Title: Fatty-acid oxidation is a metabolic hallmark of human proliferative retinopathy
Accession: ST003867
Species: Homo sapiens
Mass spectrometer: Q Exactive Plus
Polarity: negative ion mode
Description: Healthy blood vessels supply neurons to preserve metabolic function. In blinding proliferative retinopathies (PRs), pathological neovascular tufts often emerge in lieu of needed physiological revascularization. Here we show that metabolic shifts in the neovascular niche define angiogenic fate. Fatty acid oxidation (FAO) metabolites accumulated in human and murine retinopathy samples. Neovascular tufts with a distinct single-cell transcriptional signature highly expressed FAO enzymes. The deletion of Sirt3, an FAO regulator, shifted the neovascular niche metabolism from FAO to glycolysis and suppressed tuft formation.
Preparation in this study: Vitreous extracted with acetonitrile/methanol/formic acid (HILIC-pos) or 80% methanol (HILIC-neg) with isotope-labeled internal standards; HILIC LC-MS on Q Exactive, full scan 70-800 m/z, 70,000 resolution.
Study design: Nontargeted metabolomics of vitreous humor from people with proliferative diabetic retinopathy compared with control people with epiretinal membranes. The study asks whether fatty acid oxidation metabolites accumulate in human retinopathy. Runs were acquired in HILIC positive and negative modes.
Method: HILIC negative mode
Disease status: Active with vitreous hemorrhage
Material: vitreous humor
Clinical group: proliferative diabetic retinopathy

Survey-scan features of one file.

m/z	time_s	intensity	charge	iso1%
637.083	212	7.9e5	-	-
390.254	212	3.6e5	-	-
719.087	212	3.3e5	1	25
435.276	212	2.3e5	-	-
377.056	212	1.8e5	-	-
432.265	212	1.8e5	-	-
232.009	212	1.7e5	-	-
476.339	212	1.7e5	-	-
661.375	212	1.6e5	-	-
577.060	212	3.0e5	-	-
475.307	212	2.2e5	-	-
486.316	212	2.2e5	-	-
554.372	212	2.0e5	-	-
74.025	213	2.9e5	-	-
414.254	213	2.3e5	-	-
283.264	213	2.3e5	-	-
581.371	213	1.7e5	-	-
528.067	213	1.4e5	-	-
691.388	213	2.1e5	-	-
553.338	213	1.9e5	-	-
122.022	213	3.0e5	-	-
617.349	213	2.2e5	-	-
103.040	213	1.3e6	-	-
188.986	213	4.2e5	-	-
196.029	213	3.0e5	-	-
140.987	214	3.7e5	-	-
131.071	214	6.4e5	-	-
281.062	214	2.2e5	-	-
114.025	214	1.7e5	-	-
87.009	214	1.6e5	-	-
185.007	214	2.9e5	-	-
174.059	214	2.8e5	-	-
643.365	214	1.7e5	-	-
125.036	214	1.6e5	-	-
71.050	214	1.5e5	-	-
292.059	214	1.5e5	-	-
125.011	215	2.3e5	-	-
230.039	215	2.1e5	-	-
445.068	215	1.9e5	-	-
83.011	215	1.8e5	-	-
